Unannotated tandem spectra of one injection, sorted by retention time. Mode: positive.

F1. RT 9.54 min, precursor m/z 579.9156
[125.093:114;147.117:108;149.128:162;173.146:140;267.151:250;307.160:107;308.894:114;333.285:110;386.368:111;541.453:124;559.461:207;560.459:148;576.430:281;577.403:1000;577.467:531;578.401:520]

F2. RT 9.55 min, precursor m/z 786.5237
[117.090:14;175.131:5;233.169:11;337.096:10;365.129:6;389.237:6;398.869:6;445.226:7;447.284:9;505.312:10;563.362:9;621.401:11;647.446:12;679.441:6;717.418:6;717.484:21;718.483:12;762.154:6;782.555:6;783.524:26;783.576:39;783.861:15;784.193:10;784.572:33;784.838:7;784.993:6;786.523:1000]

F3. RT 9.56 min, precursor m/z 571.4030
[115.105:59;143.105:121;315.150:168;317.123:87;317.165:1000;318.168:125;322.864:60;365.132:66;414.399:54;429.275:76;557.442:96;568.384:91;568.437:134;568.496:166;569.302:122;569.406:586;569.501:116]

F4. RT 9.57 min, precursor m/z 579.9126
[135.113:149;151.146:144;158.960:166;173.151:180;264.265:134;267.149:159;291.226:156;307.180:182;330.879:205;337.097:164;341.201:135;348.890:159;559.458:240;560.466:269;561.472:158;565.465:175;576.402:310;576.457:341;577.417:1000]

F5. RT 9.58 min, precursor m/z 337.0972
[335.141:28;335.177:158;337.097:1000]

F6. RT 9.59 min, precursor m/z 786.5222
[117.087:7;175.130:6;215.140:6;337.100:7;389.242:8;447.284:9;505.324:13;563.360:11;621.409:8;717.485:13;783.532:10;783.581:14;784.517:6;784.577:8;786.522:1000]

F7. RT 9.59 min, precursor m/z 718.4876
[313.196:180;331.199:155;337.096:234;380.240:268;389.241:317;409.255:218;438.278:372;447.283:373;467.298:331;467.799:167;496.316:231;505.326:288;525.336:224;525.839:147;554.359:172;574.500:299;575.509:251;583.374:184;621.404:167;647.444:356;672.475:382;679.446:172;693.436:240;693.760:150;715.515:1000;716.432:198;716.523:699;716.784:152]

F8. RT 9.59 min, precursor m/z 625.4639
[346.242:66;393.958:40;539.991:108;558.003:52;622.014:1000;622.437:124;622.496:53;623.019:256;623.389:187;623.447:322;625.465:200]

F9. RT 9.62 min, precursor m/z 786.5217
[117.088:8;175.129:5;337.094:5;389.240:7;447.283:10;471.336:6;505.321:8;563.365:8;621.402:6;679.441:5;717.482:5;783.562:8;784.583:6;786.521:1000]

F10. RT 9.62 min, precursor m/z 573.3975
[315.150:58;317.165:1000;318.169:228;570.415:46;571.419:101;573.399:364]

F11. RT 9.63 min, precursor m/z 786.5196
[117.089:6;389.241:9;447.281:9;471.333:5;505.324:9;563.363:7;621.400:6;679.440:6;737.476:5;783.562:6;786.520:1000]

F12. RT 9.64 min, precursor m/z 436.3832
[434.367:375;436.383:1000]

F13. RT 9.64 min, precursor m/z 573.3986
[317.165:1000;318.168:214;319.178:70;570.421:67;571.419:143;573.400:352]

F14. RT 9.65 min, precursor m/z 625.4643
[245.146:53;316.194:127;344.222:152;345.226:44;346.238:122;393.957:48;477.976:60;539.993:124;622.012:1000;622.439:181;622.500:85;623.015:255;623.388:237;623.449:572;625.464:451]

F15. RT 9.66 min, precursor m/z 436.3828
[434.367:344;436.382:1000]

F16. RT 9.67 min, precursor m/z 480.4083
[85.026:43;441.285:58;462.396:1000;463.400:370;464.398:62;477.410:170;478.405:554]

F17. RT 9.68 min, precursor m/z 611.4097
[125.093:7;133.099:7;173.152:9;337.104:8;386.367:24;423.349:28;424.354:11;590.457:7;590.493:12;591.480:14;592.116:11;607.911:14;608.143:13;608.398:25;608.488:59;608.643:7;608.906:9;609.164:7;609.442:43;609.491:54;611.408:1000]

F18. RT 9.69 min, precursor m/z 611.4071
[143.102:9;158.964:7;173.149:8;337.095:8;386.365:6;423.351:15;424.350:10;538.442:8;590.038:6;590.491:6;607.892:7;608.153:12;608.400:24;608.482:55;608.648:7;608.904:5;609.290:6;609.398:15;609.491:34;609.877:8;611.407:1000]

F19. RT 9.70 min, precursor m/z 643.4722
[324.197:14;335.214:9;337.227:39;338.225:9;339.182:9;345.226:10;361.221:14;363.240:18;365.255:64;366.249:10;387.228:9;391.234:14;611.408:21;611.906:14;612.412:11;625.471:10;627.473:9;640.383:16;640.446:45;640.507:18;640.593:16;640.669:10;640.750:9;641.456:216;641.599:17;643.471:1000]

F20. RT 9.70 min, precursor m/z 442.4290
[95.083:80;107.086:46;109.098:74;121.099:53;135.114:55;315.090:82;389.160:78;439.399:191;439.494:354;440.411:270;440.495:76;442.426:1000]

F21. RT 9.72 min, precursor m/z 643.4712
[324.192:9;337.228:22;338.225:9;361.225:18;365.256:50;366.260:15;611.408:42;611.915:25;627.476:13;639.907:9;640.444:47;640.516:14;640.599:16;641.456:211;643.473:1000]

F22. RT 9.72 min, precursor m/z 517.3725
[116.069:46;158.959:43;233.109:1000;234.116:217;235.124:246;252.870:41;261.140:123;496.398:51;498.414:43;502.421:76;514.405:134;515.362:94;515.420:68;515.478:41;517.369:727]

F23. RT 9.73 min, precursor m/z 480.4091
[119.005:66;137.057:48;240.909:57;462.396:731;463.400:465;464.401:51;477.308:44;477.354:67;477.412:196;478.326:62;478.403:860;480.410:1000]

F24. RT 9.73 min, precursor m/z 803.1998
[117.088:14;175.124:18;337.094:19;389.238:20;409.251:22;447.282:22;496.313:19;496.821:15;554.362:14;583.380:15;610.427:14;665.456:33;666.457:17;679.443:17;737.490:18;738.511:21;781.159:18;781.820:18;795.520:23;796.525:14;799.494:55;799.824:122;800.155:69;800.493:45;800.577:16;800.837:28;801.520:53;803.199:1000]

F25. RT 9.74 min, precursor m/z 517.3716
[233.109:1000;234.112:86;235.124:141;251.121:42;515.353:42;515.412:57;517.370:354]

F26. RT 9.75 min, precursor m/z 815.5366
[117.086:17;157.102:10;175.126:12;186.119:10;226.944:7;365.126:9;380.237:13;389.236:11;409.260:8;447.282:17;496.318:8;505.321:11;506.320:9;525.348:9;563.357:13;621.398:16;679.437:10;680.444:8;737.487:9;786.521:15;787.012:12;795.518:12;812.053:8;812.522:14;812.579:14;812.820:8;813.548:22;815.538:1000]

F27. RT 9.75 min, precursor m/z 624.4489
[316.191:147;317.194:43;344.223:242;345.230:58;477.975:53;539.989:102;621.430:195;621.492:44;622.009:1000;622.433:142;622.495:77;624.449:264]

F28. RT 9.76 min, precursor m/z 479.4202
[462.399:511;463.398:145;464.400:32;476.408:162;477.329:35;477.362:81;477.407:263;479.420:1000]

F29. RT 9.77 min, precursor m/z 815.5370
[117.088:10;175.128:7;337.093:7;389.240:13;447.277:13;505.318:14;563.362:8;621.399:9;679.441:10;737.481:7;786.516:6;795.513:9;796.526:5;812.514:8;813.552:7;815.538:1000]

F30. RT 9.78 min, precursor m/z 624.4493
[301.170:46;316.192:159;343.212:47;344.223:249;345.227:46;346.236:42;539.991:94;621.429:201;621.487:78;622.010:1000;622.431:114;622.491:76;624.449:340]

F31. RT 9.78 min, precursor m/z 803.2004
[175.130:16;186.118:17;337.096:15;380.237:21;389.242:26;438.274:26;447.277:32;467.296:21;496.315:18;505.319:29;525.338:24;563.360:15;621.395:15;665.456:27;679.436:23;737.480:23;738.479:16;738.521:22;795.527:16;799.478:42;799.823:47;800.010:16;800.164:101;800.505:158;800.843:67;801.170:62;801.526:67;803.199:1000]

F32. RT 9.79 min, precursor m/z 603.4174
[119.084:35;137.130:41;173.152:36;174.057:50;214.101:41;226.946:32;261.104:33;267.125:216;268.132:45;317.164:107;318.163:63;319.180:152;324.194:658;325.197:111;583.463:31;584.460:49;600.045:33;600.412:238;600.456:180;600.516:48;600.719:39;601.419:783;603.420:1000]

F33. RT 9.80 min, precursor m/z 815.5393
[117.088:6;175.129:6;186.118:6;337.093:5;389.242:8;447.283:7;505.320:11;563.360:9;621.398:8;679.439:8;737.478:7;795.522:6;815.539:1000]

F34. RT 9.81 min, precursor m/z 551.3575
[142.935:165;151.143:17;161.129:19;331.205:21;337.094:21;510.357:37;532.447:20;533.431:26;534.456:23;548.381:44;548.430:75;549.378:40;549.457:62;551.356:1000]

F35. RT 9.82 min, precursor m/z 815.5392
[117.088:6;186.120:6;389.241:8;447.280:11;505.325:9;563.361:8;621.402:8;679.444:7;737.481:6;815.540:1000]

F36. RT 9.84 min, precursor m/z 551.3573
[142.934:84;239.120:70;240.122:54;241.127:14;337.096:15;338.101:17;386.366:16;447.266:15;510.361:20;511.370:16;532.437:23;534.452:38;535.451:16;548.426:80;549.397:55;549.457:74;551.356:1000]

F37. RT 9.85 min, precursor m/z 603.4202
[103.982:43;116.988:57;174.060:55;267.126:343;268.132:44;317.163:149;319.179:48;324.195:876;325.196:208;487.364:37;600.050:120;600.389:232;600.454:162;600.720:165;601.056:78;601.423:924;603.420:1000]

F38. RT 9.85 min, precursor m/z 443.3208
[72.075:38;179.063:57;259.027:92;315.085:77;389.163:106;440.411:102;440.499:64;441.280:38;441.413:98;443.321:1000]

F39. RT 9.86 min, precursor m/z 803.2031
[117.087:39;157.100:21;175.128:26;186.119:34;233.168:20;331.201:22;389.244:56;409.254:25;438.279:21;447.282:56;467.292:21;505.319:35;554.853:21;563.362:30;621.401:38;625.392:21;665.455:33;679.442:31;795.519:28;799.494:21;799.578:23;800.170:118;800.511:328;800.840:138;801.017:107;801.172:72;801.524:113;803.200:1000]

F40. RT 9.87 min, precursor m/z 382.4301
[130.155:48;382.430:1000]

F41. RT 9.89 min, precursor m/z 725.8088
[380.233:14;389.242:16;409.257:26;409.749:13;438.275:25;438.777:10;447.284:16;467.293:23;496.319:21;525.333:12;525.841:14;621.407:11;702.106:11;707.452:14;722.122:55;722.459:146;722.530:34;722.794:83;722.937:13;723.132:38;723.460:41;723.973:20;724.111:15;724.234:19;725.812:1000]

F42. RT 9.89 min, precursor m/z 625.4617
[316.193:105;324.195:43;344.223:95;346.238:62;622.010:372;622.433:54;622.496:49;623.014:103;623.447:1000;625.462:702]

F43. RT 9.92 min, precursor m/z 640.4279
[115.108:6;173.149:5;324.189:8;325.193:5;332.182:7;333.193:5;335.207:7;347.247:6;360.215:6;363.242:14;365.255:22;601.408:5;603.418:26;604.424:5;614.729:5;636.920:12;637.176:7;637.430:24;637.667:6;637.919:5;638.438:18;638.733:13;640.428:1000]

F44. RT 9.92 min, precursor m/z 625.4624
[316.193:90;318.207:49;346.237:75;539.994:48;622.010:370;622.433:45;622.494:41;623.014:82;623.447:1000;625.463:918]

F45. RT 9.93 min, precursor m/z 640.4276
[173.149:6;324.198:12;333.190:5;363.243:10;365.253:11;603.413:18;625.464:5;637.174:8;637.418:27;637.517:7;638.064:6;638.464:18;638.514:16;638.735:14;640.428:1000]

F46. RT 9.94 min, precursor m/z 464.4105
[462.396:811;464.411:1000]

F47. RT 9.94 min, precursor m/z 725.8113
[351.216:16;380.240:17;389.241:14;425.127:10;447.287:17;467.297:18;467.804:13;496.319:14;505.320:16;525.343:22;678.443:12;702.781:13;703.104:14;707.451:17;720.602:11;722.466:47;722.529:62;722.792:20;722.943:25;723.133:13;723.192:26;723.454:51;723.519:44;723.695:13;723.966:20;724.107:30;724.233:29;725.811:1000]

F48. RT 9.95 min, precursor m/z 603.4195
[174.058:51;267.126:304;268.130:56;317.161:69;324.194:951;325.199:205;326.202:39;583.449:73;600.057:165;600.388:281;600.455:95;600.727:131;601.059:53;601.419:600;603.420:1000]

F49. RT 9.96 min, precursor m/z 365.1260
[90.974:177;105.029:21;158.958:113;226.945:39;243.092:43;363.198:28;363.241:19;365.126:1000]

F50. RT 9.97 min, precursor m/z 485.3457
[100.109:248;201.083:102;452.374:47;482.402:90;483.416:1000;485.344:210]

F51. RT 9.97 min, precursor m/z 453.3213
[187.031:82;188.040:58;450.396:1000;451.398:646;453.320:323]

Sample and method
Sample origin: Homo sapiens
Acquired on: impact
Preparation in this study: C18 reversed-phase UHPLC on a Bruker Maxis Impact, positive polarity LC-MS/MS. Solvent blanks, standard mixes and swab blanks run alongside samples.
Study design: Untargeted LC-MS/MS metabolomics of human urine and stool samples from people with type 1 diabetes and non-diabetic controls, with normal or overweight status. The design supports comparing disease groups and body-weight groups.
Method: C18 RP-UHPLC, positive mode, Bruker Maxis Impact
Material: Urine
Data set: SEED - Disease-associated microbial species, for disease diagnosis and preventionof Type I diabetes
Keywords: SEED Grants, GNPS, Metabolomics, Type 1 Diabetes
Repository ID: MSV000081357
